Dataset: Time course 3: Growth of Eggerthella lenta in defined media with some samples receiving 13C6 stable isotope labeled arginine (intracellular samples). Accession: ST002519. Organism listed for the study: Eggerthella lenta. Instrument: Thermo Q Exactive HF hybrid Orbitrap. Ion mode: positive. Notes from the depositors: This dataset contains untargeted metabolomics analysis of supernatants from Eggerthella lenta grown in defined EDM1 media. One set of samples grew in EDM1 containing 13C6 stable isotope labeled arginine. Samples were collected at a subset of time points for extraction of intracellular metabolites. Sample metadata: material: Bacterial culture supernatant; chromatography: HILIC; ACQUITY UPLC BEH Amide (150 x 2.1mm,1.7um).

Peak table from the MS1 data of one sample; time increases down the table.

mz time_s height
97.9688 403 7.7e4
196.1560 403 6.9e4
140.9960 403 4.9e4
145.1085 403 3.9e5
101.1074 403 2.6e5
214.0603 403 8.1e4
214.1259 403 7.9e4
219.0480 403 5.0e4
145.1700 404 1.5e5
228.1967 404 8.3e4
125.0711 404 7.0e4
130.1591 404 6.3e4
182.1654 404 5.0e4
146.0925 404 4.7e4
128.0819 404 4.2e4
74.0984 405 4.8e5
74.0989 405 2.5e5
214.1427 405 1.3e5
214.1515 405 1.0e5
197.1681 405 8.6e4
74.0850 405 8.6e4
70.0652 405 3.3e5
117.1387 405 6.7e4
163.0537 406 5.6e5
259.1478 406 4.8e5
150.1126 406 1.4e5
215.1053 406 9.2e4
91.0544 406 6.4e4
122.0713 407 1.1e5
77.0374 407 8.4e4
78.0422 407 6.6e4
152.0474 407 5.2e4
159.0919 407 7.0e5
206.0949 407 5.0e5
132.0808 407 4.8e5
144.0809 407 3.7e5
117.0576 407 1.4e5
143.0732 407 9.4e4
146.9804 407 7.8e4
144.9822 408 1.5e5
217.0978 408 7.9e4
93.0699 408 3.9e5
130.0652 408 3.7e5
315.9306 408 3.1e5
484.0442 408 2.7e5
119.0730 408 2.0e5
317.9283 408 1.6e5
104.0623 408 1.5e5
190.0863 408 1.3e5
148.0757 408 1.3e5
214.1297 408 8.0e4
109.0761 408 4.4e4
114.8928 409 4.7e5
60.4985 409 4.5e5
60.4995 409 3.2e5
612.9556 409 2.9e5
379.1688 409 2.8e5
364.9704 409 2.2e5
105.0700 409 2.0e5
102.0465 409 1.8e5
95.0492 409 1.8e5
399.8920 409 1.7e5
79.0545 409 1.4e5
401.8896 409 1.1e5
493.8823 409 5.2e5
280.8185 409 2.9e5
166.6888 409 2.6e5
577.8438 409 2.5e5
165.4870 409 2.4e5
245.9943 409 2.2e5
214.1123 409 1.7e5
661.8052 409 1.6e5
418.1752 409 9.1e4
116.8910 409 7.5e4
448.9317 409 6.7e4
495.8807 410 1.8e5
380.2182 410 1.7e5
579.8417 410 1.0e5
663.8037 410 7.6e4
228.1050 410 5.3e4
203.2234 410 9.1e4
127.0866 410 4.6e4
145.0972 410 4.5e4
214.1436 411 1.4e5
237.1446 411 5.4e4
448.7415 411 4.6e4
141.1387 411 4.4e4
63.0114 412 9.2e4
712.6522 412 9.0e4
626.6933 412 2.5e5
63.0104 412 1.4e5
72.7106 412 1.3e5
462.7663 412 9.4e4
546.7284 412 8.5e4
72.7118 412 7.7e4
378.8050 412 6.6e4
542.7318 413 6.7e5
294.8433 413 3.6e5
236.1411 413 3.2e5
126.9209 413 2.4e5
79.9898 413 2.2e5
210.8827 413 1.8e5
201.0887 413 1.7e5
628.6917 413 1.7e5
710.6544 413 1.2e5
214.0603 413 9.3e4
794.6149 413 7.6e4
232.1097 413 7.3e4
630.6907 413 4.8e4
256.0399 413 4.1e4
74.1000 414 6.9e4
155.0929 414 5.1e4
459.8980 415 4.2e5
543.8593 415 3.6e5
293.9732 415 2.9e5
627.8207 415 2.8e5
375.9364 415 2.7e5
629.8189 415 1.7e5
545.8580 415 1.3e5
461.8964 415 1.2e5
712.9099 415 1.2e5
711.7817 415 1.2e5
377.9347 415 6.9e4
131.6750 416 4.1e5
85.8726 416 2.1e5
86.3213 416 2.0e5
69.0700 416 1.6e5
269.9827 416 1.3e5
232.0270 416 1.2e5
92.0370 417 2.2e5
75.0317 417 1.4e5
73.0286 417 9.2e4
377.0642 417 9.0e4
450.7393 417 5.1e4
282.8162 417 2.1e5
214.0671 417 1.4e5
72.0809 418 5.7e5
198.1768 418 1.7e5
86.1044 418 1.4e5
173.1285 418 1.3e5
176.0918 419 6.2e5
86.0826 419 2.9e5
106.0863 419 2.5e5
167.1543 419 1.4e5
448.7416 419 6.0e4
192.1018 419 6.7e4
134.0272 420 7.1e4
170.0272 420 4.2e4
217.0977 421 4.1e4
90.0550 422 3.3e5
111.0917 422 2.5e5
186.1491 422 1.5e5
134.1175 422 1.1e5
130.0977 422 1.1e5
88.0951 422 1.0e5
116.1072 422 1.0e5
117.1386 422 9.8e4
98.0714 422 9.0e4
200.1916 422 5.2e4
70.0652 422 3.4e5
259.1478 422 3.1e5
113.1074 422 1.2e5
196.1791 422 1.1e5
89.1074 422 8.7e4
60.0639 422 8.3e4
170.1290 422 6.6e4
100.0394 422 6.5e4
210.1970 422 5.0e4
90.0914 422 4.2e4
99.0554 422 4.1e4
128.1182 423 2.8e5
196.1802 423 1.2e5
114.1278 423 6.1e4
170.0964 423 5.2e4
164.1364 423 5.1e4
93.0738 423 4.9e4
144.9824 424 3.3e5
214.1492 424 2.2e5
200.1643 424 1.6e5
214.1190 424 8.3e4
213.2075 424 6.7e4
214.9770 424 6.7e4
150.1127 424 6.6e4
126.1027 424 6.5e4
268.8547 424 5.1e4
152.0476 424 4.8e4
154.1339 424 4.5e4
127.0867 424 6.6e4
228.1051 424 4.7e4
115.1231 425 1.6e5
145.1702 425 1.2e5
124.9226 425 1.0e5
75.0935 425 7.4e4
214.0333 425 2.6e5
198.1768 425 1.3e5
196.1192 425 5.0e4
184.9854 425 4.4e4
109.0761 425 4.4e4
182.0815 426 2.3e5
180.1596 426 7.0e4
